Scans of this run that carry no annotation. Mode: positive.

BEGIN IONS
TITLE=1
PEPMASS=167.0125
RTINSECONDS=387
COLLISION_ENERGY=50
68.9141 60
84.9596 100
140.1532 56
END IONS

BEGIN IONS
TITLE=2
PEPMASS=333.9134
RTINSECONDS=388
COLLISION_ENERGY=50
58.0651 63
91.0540 100
92.0578 47
241.2735 26
END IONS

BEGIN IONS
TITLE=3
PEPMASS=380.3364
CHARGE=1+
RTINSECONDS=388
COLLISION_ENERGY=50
95.2194 94
106.1246 90
116.7720 100
146.9003 90
END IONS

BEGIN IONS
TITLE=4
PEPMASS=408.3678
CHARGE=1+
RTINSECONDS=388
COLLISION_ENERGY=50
60.4606 82
69.6420 100
81.3052 73
195.1585 90
204.1247 99
END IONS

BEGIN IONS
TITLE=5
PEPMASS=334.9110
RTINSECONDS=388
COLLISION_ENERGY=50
72.8413 64
81.3842 67
92.7411 63
118.8737 100
288.8785 76
END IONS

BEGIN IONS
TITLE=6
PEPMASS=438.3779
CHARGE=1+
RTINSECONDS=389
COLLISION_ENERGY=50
101.3273 90
122.5106 97
172.7878 100
188.8530 97
399.0806 97
END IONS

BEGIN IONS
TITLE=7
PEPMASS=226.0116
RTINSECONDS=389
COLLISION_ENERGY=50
58.5909 83
63.3168 77
67.0195 83
137.5494 76
155.7220 78
169.4603 87
187.9503 100
END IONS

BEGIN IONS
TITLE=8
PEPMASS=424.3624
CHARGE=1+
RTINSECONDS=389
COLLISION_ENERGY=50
61.7550 91
89.0597 91
95.2652 100
97.1861 95
100.7918 91
103.3478 83
105.2613 97
109.8254 86
150.6522 81
END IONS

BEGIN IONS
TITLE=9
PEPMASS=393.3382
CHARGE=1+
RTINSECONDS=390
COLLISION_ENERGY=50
57.9112 14
113.9356 15
250.1581 15
322.2507 100
382.1545 16
END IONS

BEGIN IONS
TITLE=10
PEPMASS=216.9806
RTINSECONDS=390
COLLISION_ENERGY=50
52.6235 100
57.8299 70
64.7034 68
70.6879 80
115.3988 69
117.1733 77
END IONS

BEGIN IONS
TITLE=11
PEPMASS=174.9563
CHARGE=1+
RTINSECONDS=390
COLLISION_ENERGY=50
90.5762 88
93.1946 100
99.6054 78
114.2161 91
152.2717 93
END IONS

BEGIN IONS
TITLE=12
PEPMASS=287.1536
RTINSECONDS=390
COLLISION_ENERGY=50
97.0051 27
177.0671 47
180.0807 100
246.0360 21
267.9631 24
281.7604 23
END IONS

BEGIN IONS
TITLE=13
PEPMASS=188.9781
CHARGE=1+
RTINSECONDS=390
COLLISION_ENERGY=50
43.7645 100
49.0451 86
50.5003 91
150.1190 85
END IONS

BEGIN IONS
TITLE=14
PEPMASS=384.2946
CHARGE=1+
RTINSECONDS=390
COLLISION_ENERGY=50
59.0492 90
64.0691 99
96.2333 100
108.2623 100
END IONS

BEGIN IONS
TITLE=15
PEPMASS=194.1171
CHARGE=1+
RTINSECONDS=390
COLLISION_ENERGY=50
58.0651 33
107.0493 25
133.8681 6
135.0440 100
194.1175 64
END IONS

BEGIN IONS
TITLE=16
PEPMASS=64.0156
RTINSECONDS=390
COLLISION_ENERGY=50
40.5483 97
43.0772 88
45.7906 100
55.4161 92
END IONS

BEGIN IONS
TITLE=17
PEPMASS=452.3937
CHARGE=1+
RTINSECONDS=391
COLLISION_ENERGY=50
65.8979 80
66.0033 84
196.1831 100
197.1921 92
END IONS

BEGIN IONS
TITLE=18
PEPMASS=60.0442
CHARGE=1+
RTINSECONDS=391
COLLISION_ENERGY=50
42.0338 2
43.0178 37
60.0443 100
END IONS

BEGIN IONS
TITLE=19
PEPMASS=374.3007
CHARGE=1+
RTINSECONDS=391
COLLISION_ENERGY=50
57.3629 72
58.3024 86
67.3372 87
75.3378 87
103.2802 100
123.6606 78
128.2532 87
134.5480 78
165.6118 85
213.0012 94
324.1236 85
END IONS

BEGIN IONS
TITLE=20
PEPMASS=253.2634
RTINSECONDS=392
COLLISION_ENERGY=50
85.0762 19
109.9905 20
115.8480 17
253.2633 100
END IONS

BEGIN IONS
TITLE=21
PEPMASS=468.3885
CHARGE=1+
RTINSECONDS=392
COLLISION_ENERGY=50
61.3436 88
67.4468 93
89.6691 84
111.1571 93
137.0821 100
178.7025 98
224.5499 89
248.2222 91
339.1613 96
END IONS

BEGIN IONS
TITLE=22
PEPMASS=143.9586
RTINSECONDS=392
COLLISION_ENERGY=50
72.0807 100
88.0614 51
92.0473 48
136.9298 46
END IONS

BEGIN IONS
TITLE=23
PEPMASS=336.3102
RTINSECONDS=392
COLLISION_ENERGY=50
56.2925 81
64.8967 92
65.3183 84
76.8211 85
83.2169 90
94.4818 92
98.4099 81
102.1915 90
175.9146 83
237.3864 100
324.7902 94
END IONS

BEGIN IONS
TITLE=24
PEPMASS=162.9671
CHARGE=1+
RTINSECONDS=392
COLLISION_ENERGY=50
40.2530 100
47.7075 98
48.6562 81
56.7162 88
69.5361 98
81.2581 91
END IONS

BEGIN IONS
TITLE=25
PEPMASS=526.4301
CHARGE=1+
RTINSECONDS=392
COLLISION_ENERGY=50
56.3441 52
56.6899 54
89.0596 100
98.1560 50
133.0857 66
306.3436 56
END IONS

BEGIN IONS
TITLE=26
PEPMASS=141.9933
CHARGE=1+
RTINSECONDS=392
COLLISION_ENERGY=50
59.9303 65
100.9676 76
118.9677 100
END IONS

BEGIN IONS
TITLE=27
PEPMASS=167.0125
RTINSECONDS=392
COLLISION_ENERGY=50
84.9601 100
93.9110 74
157.1493 67
END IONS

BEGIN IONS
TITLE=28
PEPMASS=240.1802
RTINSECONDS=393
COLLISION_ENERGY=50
61.7656 100
85.8860 89
98.5250 92
111.6196 81
186.7601 96
227.6756 82
END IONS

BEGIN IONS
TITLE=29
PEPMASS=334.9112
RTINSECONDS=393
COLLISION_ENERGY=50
112.5068 86
184.3320 91
283.7652 100
END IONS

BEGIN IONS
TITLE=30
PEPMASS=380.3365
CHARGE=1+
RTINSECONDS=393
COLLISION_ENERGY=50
64.3248 100
71.9088 88
73.5119 97
106.2055 91
118.0247 89
END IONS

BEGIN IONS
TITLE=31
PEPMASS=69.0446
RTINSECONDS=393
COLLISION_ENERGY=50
69.0446 100
END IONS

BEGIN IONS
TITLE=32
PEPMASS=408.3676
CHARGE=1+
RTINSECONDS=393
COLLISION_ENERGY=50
65.4909 90
68.0312 83
91.0676 93
161.7435 81
192.2541 87
300.5400 86
326.6617 100
END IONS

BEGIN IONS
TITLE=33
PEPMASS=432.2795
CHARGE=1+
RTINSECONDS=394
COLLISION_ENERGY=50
55.0075 83
150.3462 100
418.5561 89
END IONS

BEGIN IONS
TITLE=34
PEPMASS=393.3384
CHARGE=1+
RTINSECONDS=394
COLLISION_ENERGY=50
91.8644 11
250.1605 14
251.1671 20
322.2529 100
END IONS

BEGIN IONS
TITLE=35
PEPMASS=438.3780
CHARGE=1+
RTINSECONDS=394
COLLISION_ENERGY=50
89.0594 100
133.0859 98
226.0811 71
408.8714 66
END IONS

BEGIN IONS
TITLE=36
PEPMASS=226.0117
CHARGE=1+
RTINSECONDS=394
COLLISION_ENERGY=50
72.6933 100
95.6900 83
103.3305 95
113.0667 93
176.0889 81
END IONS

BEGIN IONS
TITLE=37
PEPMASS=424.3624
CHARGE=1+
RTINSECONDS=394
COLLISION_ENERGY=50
127.7891 85
230.2737 100
350.4412 95
END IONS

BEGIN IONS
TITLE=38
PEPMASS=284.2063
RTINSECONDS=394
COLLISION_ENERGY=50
51.3456 88
58.2746 99
90.7987 93
121.8798 100
201.0251 93
END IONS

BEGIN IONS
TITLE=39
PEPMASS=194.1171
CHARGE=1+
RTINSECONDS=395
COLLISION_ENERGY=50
58.0652 25
107.0491 27
135.0438 100
157.1000 6
194.1175 52
END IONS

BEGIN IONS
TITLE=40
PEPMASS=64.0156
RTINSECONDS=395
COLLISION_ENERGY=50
44.0401 100
END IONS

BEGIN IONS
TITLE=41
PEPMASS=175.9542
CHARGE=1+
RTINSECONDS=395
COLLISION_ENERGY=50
62.6622 84
81.9613 76
88.5415 77
100.2433 82
152.9386 100
175.9538 86
END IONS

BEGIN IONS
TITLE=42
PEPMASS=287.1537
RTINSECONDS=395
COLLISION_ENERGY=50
97.0049 45
144.0029 25
177.0672 87
180.0809 100
181.0893 39
197.2464 23
201.9453 25
273.1491 26
END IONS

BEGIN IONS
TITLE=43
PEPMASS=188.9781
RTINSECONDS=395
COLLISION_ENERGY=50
68.5026 100
91.6520 90
101.1835 83
102.3514 91
END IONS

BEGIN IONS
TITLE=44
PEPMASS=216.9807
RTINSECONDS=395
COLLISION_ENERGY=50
55.2936 93
70.8664 99
186.1938 100
END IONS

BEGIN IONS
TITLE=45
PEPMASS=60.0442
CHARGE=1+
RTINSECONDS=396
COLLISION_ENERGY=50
42.0337 3
43.0178 34
45.0420 1
60.0443 100
END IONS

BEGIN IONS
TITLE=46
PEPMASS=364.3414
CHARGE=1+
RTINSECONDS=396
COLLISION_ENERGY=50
57.0703 84
58.8555 83
82.7749 99
85.4501 100
89.4431 88
127.3625 93
355.6661 100
END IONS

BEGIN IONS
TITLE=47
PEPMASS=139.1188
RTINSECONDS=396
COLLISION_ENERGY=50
57.0590 5
92.1102 25
98.0962 8
121.0398 13
139.1228 100
END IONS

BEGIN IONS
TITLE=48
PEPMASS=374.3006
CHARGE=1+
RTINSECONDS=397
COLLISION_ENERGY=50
78.9958 87
220.5187 100
223.2146 88
END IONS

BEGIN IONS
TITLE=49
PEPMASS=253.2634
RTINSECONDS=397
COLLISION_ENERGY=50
57.1997 40
67.2502 33
83.8127 32
110.2257 30
176.5261 36
249.9400 29
253.2640 100
END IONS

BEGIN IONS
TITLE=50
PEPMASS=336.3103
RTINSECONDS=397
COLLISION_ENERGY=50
52.9090 89
64.2518 91
128.4529 100
134.6758 90
205.3501 80
END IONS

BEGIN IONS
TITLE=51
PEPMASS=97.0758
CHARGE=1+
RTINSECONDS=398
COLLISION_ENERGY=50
48.6522 8
97.0760 100
END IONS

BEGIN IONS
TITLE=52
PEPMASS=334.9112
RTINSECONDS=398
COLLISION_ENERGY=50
52.4085 93
69.0157 98
73.0120 89
80.1553 100
93.3996 86
END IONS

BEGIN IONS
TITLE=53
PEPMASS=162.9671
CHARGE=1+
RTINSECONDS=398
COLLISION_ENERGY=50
110.1041 100
135.4007 92
END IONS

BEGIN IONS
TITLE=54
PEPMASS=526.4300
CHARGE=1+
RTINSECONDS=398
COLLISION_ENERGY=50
66.0857 58
89.0596 100
142.8196 47
194.8654 49
END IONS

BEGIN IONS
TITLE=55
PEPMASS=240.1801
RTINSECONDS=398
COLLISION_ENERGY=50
50.7494 100
52.2200 82
57.9461 83
93.8627 96
111.0337 83
114.7453 97
END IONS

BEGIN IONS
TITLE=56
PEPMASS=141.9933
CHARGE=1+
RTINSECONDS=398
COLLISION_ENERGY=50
59.9405 92
118.9677 100
END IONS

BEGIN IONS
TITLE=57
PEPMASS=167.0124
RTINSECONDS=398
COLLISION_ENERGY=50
53.4613 100
84.9598 99
94.5268 79
105.8853 84
END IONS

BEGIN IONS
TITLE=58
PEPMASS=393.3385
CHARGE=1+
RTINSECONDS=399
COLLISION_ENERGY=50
250.1608 16
313.8337 13
322.2523 100
352.7075 14
END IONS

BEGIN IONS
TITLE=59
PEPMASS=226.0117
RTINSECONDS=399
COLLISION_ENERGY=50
63.9515 100
64.0722 78
132.1108 90
142.9305 86
END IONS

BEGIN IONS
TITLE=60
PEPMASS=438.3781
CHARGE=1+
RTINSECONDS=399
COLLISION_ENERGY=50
89.0593 100
125.0834 52
131.9705 45
412.4705 47
END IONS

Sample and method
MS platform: Thermo Orbitrap Exploris 240
Run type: blank
Project: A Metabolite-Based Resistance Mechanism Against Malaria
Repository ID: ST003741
